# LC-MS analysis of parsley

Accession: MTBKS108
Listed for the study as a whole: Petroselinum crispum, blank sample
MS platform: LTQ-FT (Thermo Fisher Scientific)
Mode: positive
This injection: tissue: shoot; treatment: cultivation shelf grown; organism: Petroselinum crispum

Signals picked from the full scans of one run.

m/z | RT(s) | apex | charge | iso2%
784.585 | 690 | 1.7e5 | - | -
534.701 | 690 | 1.6e5 | - | -
450.739 | 690 | 1.2e5 | - | -
342.861 | 692 | 2.2e5 | - | -
258.899 | 692 | 1.4e5 | - | -
946.556 | 692 | 1.3e5 | - | -
922.552 | 692 | 1.3e5 | - | -
920.553 | 692 | 9.9e4 | - | -
932.591 | 695 | 2.3e5 | - | -
670.673 | 695 | 2.2e5 | - | -
512.782 | 695 | 2.2e5 | - | -
680.706 | 695 | 2.2e5 | - | -
962.245 | 695 | 2.0e5 | - | -
519.212 | 695 | 1.9e5 | - | -
462.767 | 695 | 1.8e5 | - | -
562.072 | 695 | 1.5e5 | - | -
560.320 | 695 | 1.4e5 | - | -
747.087 | 695 | 1.3e5 | - | -
518.463 | 695 | 1.2e5 | - | -
428.820 | 695 | 9.8e4 | - | -
562.954 | 698 | 1.8e5 | - | -
610.566 | 698 | 9.3e4 | - | -
302.988 | 702 | 1.6e5 | - | -
309.058 | 714 | 1.9e5 | - | -
147.076 | 714 | 9.9e4 | - | -
279.047 | 719 | 1.0e5 | - | -
543.132 | 723 | 2.2e5 | - | -
258.110 | 723 | 2.1e5 | - | -
388.145 | 723 | 1.6e5 | - | -
504.155 | 723 | 8.2e4 | - | -
564.212 | 733 | 1.6e5 | - | -
418.077 | 735 | 6.3e4 | - | -
614.315 | 738 | 1.2e5 | - | -
417.160 | 738 | 7.0e4 | - | -
403.120 | 738 | 5.9e4 | - | -
363.151 | 738 | 4.6e4 | - | -
413.105 | 740 | 9.9e4 | - | -
1124.099 | 740 | 6.7e4 | - | -
301.085 | 740 | 4.2e4 | - | -
518.467 | 740 | 4.1e4 | - | -
362.165 | 743 | 1.3e5 | - | -
967.428 | 743 | 6.2e4 | - | -
561.198 | 743 | 6.1e4 | - | -
389.123 | 743 | 5.9e4 | - | -
411.088 | 743 | 5.8e4 | - | -
677.019 | 743 | 5.2e4 | - | -
1127.643 | 743 | 5.1e4 | - | -
847.064 | 743 | 4.8e4 | - | -
836.329 | 743 | 4.4e4 | - | -
281.063 | 745 | 1.6e5 | - | -
723.194 | 745 | 1.3e5 | - | -
443.116 | 745 | 8.5e4 | - | -
249.037 | 745 | 7.9e4 | - | -
846.076 | 745 | 3.5e4 | - | -
667.228 | 748 | 2.1e5 | - | -
507.191 | 748 | 2.1e5 | - | -
343.123 | 748 | 1.9e5 | - | -
505.176 | 748 | 1.6e5 | 1 | -
441.099 | 748 | 9.7e4 | - | -
219.026 | 748 | 8.4e4 | - | -
669.243 | 748 | 8.4e4 | - | -
638.211 | 748 | 3.7e4 | - | -
204.087 | 748 | 2.8e4 | - | -
657.243 | 755 | 1.8e5 | 1 | -
659.259 | 755 | 1.4e5 | 1 | -
857.250 | 755 | 8.0e4 | 1 | -
275.124 | 755 | 5.0e4 | - | -
639.233 | 755 | 2.2e4 | - | -
315.128 | 756 | 1.8e5 | 1 | -
697.212 | 756 | 5.6e4 | - | -
462.181 | 756 | 3.9e4 | - | -
629.249 | 759 | 7.1e4 | - | -
595.220 | 759 | 6.6e4 | 2 | -
1043.374 | 759 | 5.3e4 | - | -
696.759 | 761 | 2.9e4 | - | -
351.068 | 764 | 2.2e5 | - | -
323.074 | 764 | 8.1e4 | - | -
644.083 | 764 | 3.3e4 | - | -
285.118 | 767 | 4.5e4 | - | -
627.233 | 767 | 3.5e4 | - | -
886.253 | 772 | 8.7e4 | - | -
446.184 | 772 | 3.5e4 | - | -
1108.884 | 774 | 1.5e5 | - | -
1279.441 | 774 | 1.3e5 | 2 | -
964.822 | 774 | 9.3e4 | - | -
1288.453 | 774 | 9.1e4 | 2 | -
519.212 | 774 | 9.0e4 | - | -
563.834 | 774 | 6.5e4 | - | -
1048.297 | 774 | 5.3e4 | - | -
276.118 | 774 | 2.7e4 | - | -
1117.388 | 776 | 2.1e5 | 2 | -
1369.980 | 776 | 1.2e5 | 2 | -
1289.446 | 776 | 5.9e4 | - | -
1120.619 | 776 | 5.8e4 | - | -
289.091 | 779 | 2.3e5 | - | -
361.137 | 779 | 2.3e5 | - | -
811.269 | 779 | 1.9e5 | 1 | -
1009.346 | 779 | 1.5e5 | - | -
829.280 | 779 | 1.4e5 | - | -
1190.405 | 779 | 1.2e5 | - | -
